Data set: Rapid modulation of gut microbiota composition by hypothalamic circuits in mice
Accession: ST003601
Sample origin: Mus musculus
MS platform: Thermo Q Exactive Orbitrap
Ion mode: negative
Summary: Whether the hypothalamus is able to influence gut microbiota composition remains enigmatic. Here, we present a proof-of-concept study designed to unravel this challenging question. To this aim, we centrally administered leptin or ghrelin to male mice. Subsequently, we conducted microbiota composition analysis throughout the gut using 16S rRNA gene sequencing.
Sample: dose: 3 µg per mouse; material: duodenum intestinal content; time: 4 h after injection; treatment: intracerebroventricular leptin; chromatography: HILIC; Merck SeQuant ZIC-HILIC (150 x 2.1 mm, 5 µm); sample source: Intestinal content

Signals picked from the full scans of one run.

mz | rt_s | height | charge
238.1298 | 505 | 1.3e5 | -
397.2195 | 505 | 7.6e4 | -
304.2360 | 505 | 2.4e4 | -
592.2258 | 509 | 4.1e5 | 1
144.1041 | 509 | 2.1e5 | -
778.5634 | 509 | 1.8e5 | -
229.0041 | 509 | 1.2e5 | -
91.0153 | 509 | 1.2e5 | -
90.9927 | 509 | 1.2e5 | -
296.6068 | 509 | 1.0e5 | -
266.0880 | 512 | 9.2e5 | 1
527.3191 | 512 | 8.5e5 | -
415.2198 | 512 | 8.2e5 | -
440.2515 | 512 | 7.2e5 | -
344.1830 | 512 | 6.5e5 | -
120.0138 | 512 | 5.9e5 | -
209.0673 | 512 | 5.2e5 | -
248.1144 | 512 | 4.8e5 | -
237.0255 | 512 | 4.7e5 | -
362.1756 | 512 | 4.2e5 | -
262.1292 | 512 | 3.9e5 | -
220.0831 | 512 | 3.9e5 | -
119.0362 | 512 | 3.8e5 | -
188.0936 | 512 | 3.6e5 | -
500.3086 | 512 | 3.4e5 | -
99.0096 | 512 | 3.3e5 | -
461.2408 | 512 | 2.8e5 | -
567.3509 | 512 | 2.8e5 | -
528.2824 | 512 | 2.8e5 | -
91.0271 | 512 | 2.4e5 | -
312.1929 | 512 | 2.1e5 | -
255.0721 | 512 | 1.8e5 | -
406.1983 | 512 | 1.7e5 | -
324.1930 | 512 | 1.6e5 | -
544.3344 | 512 | 1.4e5 | -
116.0730 | 512 | 1.2e5 | -
332.1826 | 512 | 1.0e5 | -
488.2527 | 512 | 9.4e4 | -
423.2616 | 512 | 8.1e4 | -
390.2036 | 512 | 7.1e4 | -
544.2794 | 512 | 7.1e4 | -
128.0189 | 512 | 7.0e4 | -
484.3137 | 512 | 6.2e4 | -
555.3518 | 512 | 5.0e4 | -
131.0475 | 512 | 3.9e4 | -
375.2755 | 512 | 3.8e4 | -
178.9782 | 512 | 3.6e4 | -
145.0154 | 515 | 8.8e5 | -
407.2068 | 515 | 7.7e5 | -
415.2564 | 515 | 5.5e5 | 1
289.0694 | 515 | 5.4e5 | -
140.9874 | 515 | 4.7e5 | -
68.9958 | 515 | 4.5e5 | -
498.2919 | 515 | 4.3e5 | 1
227.1408 | 515 | 4.3e5 | -
71.0140 | 515 | 4.1e5 | -
135.0198 | 515 | 3.6e5 | -
512.2683 | 515 | 3.5e5 | 1
486.2929 | 515 | 3.0e5 | -
191.0205 | 515 | 2.9e5 | -
475.2181 | 515 | 2.7e5 | -
152.9875 | 515 | 2.7e5 | -
133.0104 | 515 | 2.6e5 | -
451.2331 | 515 | 2.5e5 | -
133.0110 | 515 | 2.5e5 | -
448.1968 | 515 | 2.4e5 | -
409.2038 | 515 | 2.3e5 | -
457.2670 | 515 | 2.2e5 | -
454.2671 | 515 | 2.1e5 | -
456.2824 | 515 | 2.0e5 | -
101.0255 | 515 | 1.8e5 | -
497.0754 | 515 | 1.6e5 | -
343.1628 | 515 | 1.4e5 | -
435.2262 | 515 | 1.4e5 | -
403.2024 | 515 | 1.4e5 | -
557.3322 | 515 | 1.4e5 | -
111.0101 | 515 | 1.3e5 | -
447.2273 | 515 | 1.2e5 | -
177.0350 | 515 | 1.1e5 | -
433.2126 | 515 | 1.0e5 | -
161.0102 | 515 | 9.4e4 | -
187.9426 | 515 | 9.4e4 | -
133.0227 | 515 | 9.1e4 | -
571.3464 | 515 | 7.5e4 | -
159.0674 | 515 | 7.1e4 | -
137.0369 | 515 | 5.7e4 | -
121.0056 | 515 | 4.3e4 | -
133.0568 | 515 | 4.0e4 | -
138.0321 | 515 | 3.8e4 | -
182.9233 | 515 | 3.5e4 | -
231.9320 | 518 | 8.6e5 | -
254.0155 | 518 | 8.3e5 | -
183.9928 | 518 | 7.5e5 | 1
296.6172 | 518 | 4.5e5 | -
400.1648 | 518 | 4.4e5 | -
132.9931 | 518 | 3.9e5 | -
82.9546 | 518 | 3.0e5 | -
135.9722 | 518 | 2.3e5 | -
190.9294 | 518 | 1.9e5 | -
166.9948 | 518 | 1.9e5 | -
327.0935 | 518 | 1.8e5 | -
288.6195 | 518 | 1.3e5 | -
229.0063 | 518 | 1.0e5 | -
128.9610 | 518 | 7.5e4 | -
96.0100 | 518 | 6.7e4 | -
98.9499 | 518 | 6.3e4 | -
183.0053 | 518 | 5.3e4 | -
165.0315 | 518 | 3.6e4 | -
468.2827 | 521 | 5.1e5 | -
391.1991 | 521 | 3.2e5 | -
516.2666 | 521 | 3.1e5 | -
443.2513 | 521 | 2.8e5 | -
293.1505 | 521 | 2.3e5 | -
413.2405 | 521 | 2.3e5 | -
750.5838 | 521 | 1.8e5 | -
442.2671 | 521 | 1.7e5 | 1
320.1619 | 521 | 1.5e5 | -
182.9811 | 521 | 1.3e5 | -
146.9398 | 521 | 7.5e4 | -
392.1833 | 521 | 6.2e4 | -
352.1648 | 525 | 8.9e5 | -
354.1261 | 525 | 3.5e5 | -
354.1616 | 525 | 2.8e5 | -
298.1773 | 525 | 2.8e5 | -
182.9829 | 525 | 1.8e5 | -
326.1359 | 525 | 1.3e5 | -
530.3184 | 525 | 1.1e5 | -
522.2697 | 525 | 7.9e4 | -
117.0571 | 525 | 7.5e4 | -
566.2972 | 525 | 6.9e4 | -
441.1908 | 525 | 4.9e4 | -
109.0420 | 525 | 3.5e4 | -
343.1989 | 528 | 7.2e5 | -
233.0968 | 528 | 5.3e5 | -
440.2517 | 528 | 2.7e5 | -
380.1791 | 528 | 1.1e5 | -
393.1909 | 531 | 5.4e5 | 1
612.3324 | 531 | 5.1e5 | -
401.1868 | 531 | 2.7e5 | -
513.3039 | 531 | 1.6e5 | -
272.0884 | 531 | 9.6e4 | -
126.0322 | 531 | 7.5e4 | -
423.2016 | 534 | 5.8e5 | 1
387.2252 | 534 | 5.6e5 | 1
425.1634 | 534 | 4.9e5 | -
389.1864 | 534 | 4.9e5 | 1
181.0727 | 534 | 3.9e5 | -
559.2379 | 534 | 3.2e5 | -
439.2138 | 534 | 3.0e5 | -
602.3015 | 534 | 2.6e5 | -
579.3059 | 534 | 2.5e5 | -
340.1106 | 534 | 2.4e5 | -
453.2113 | 534 | 2.4e5 | -
211.0022 | 534 | 2.3e5 | -
304.1336 | 534 | 2.3e5 | -
244.1192 | 534 | 2.1e5 | -
508.2535 | 534 | 2.1e5 | -
472.2774 | 534 | 2.0e5 | -
455.1740 | 534 | 1.2e5 | -
469.1891 | 534 | 1.1e5 | -
83.0256 | 534 | 1.1e5 | -
516.3031 | 534 | 1.0e5 | -
176.0437 | 534 | 8.3e4 | -
126.0210 | 534 | 6.8e4 | -
204.0308 | 534 | 4.5e4 | -
308.1383 | 538 | 9.0e5 | 1
272.1614 | 538 | 8.3e5 | -
255.8223 | 538 | 7.3e5 | -
269.1085 | 538 | 3.3e5 | -
295.6093 | 538 | 3.2e5 | -
429.2356 | 538 | 2.6e5 | -
552.2836 | 538 | 1.9e5 | -
398.1526 | 538 | 1.4e5 | -
473.2614 | 538 | 1.4e5 | -
174.0466 | 538 | 1.4e5 | -
245.0071 | 538 | 1.3e5 | -
194.0136 | 538 | 1.1e5 | -
260.0886 | 538 | 1.1e5 | -
544.2985 | 538 | 8.9e4 | -
416.1789 | 538 | 8.1e4 | -
334.1442 | 538 | 7.7e4 | -
112.9886 | 538 | 5.7e4 | -
160.0626 | 538 | 4.9e4 | -
141.9249 | 538 | 4.6e4 | -
566.3473 | 541 | 8.7e5 | -
431.2513 | 541 | 7.1e5 | 1
467.2277 | 541 | 5.3e5 | 1
417.1782 | 541 | 5.2e5 | -
379.1755 | 541 | 4.8e5 | -
68.9958 | 541 | 4.2e5 | -
140.9770 | 541 | 4.1e5 | -
657.3263 | 541 | 3.1e5 | 1
330.1675 | 541 | 2.8e5 | -
510.2929 | 541 | 2.0e5 | -
188.0937 | 541 | 2.0e5 | -
394.1753 | 541 | 1.8e5 | -
385.2099 | 541 | 1.7e5 | -
464.2279 | 541 | 1.5e5 | -
421.2096 | 541 | 9.8e4 | -
370.1216 | 541 | 9.8e4 | -
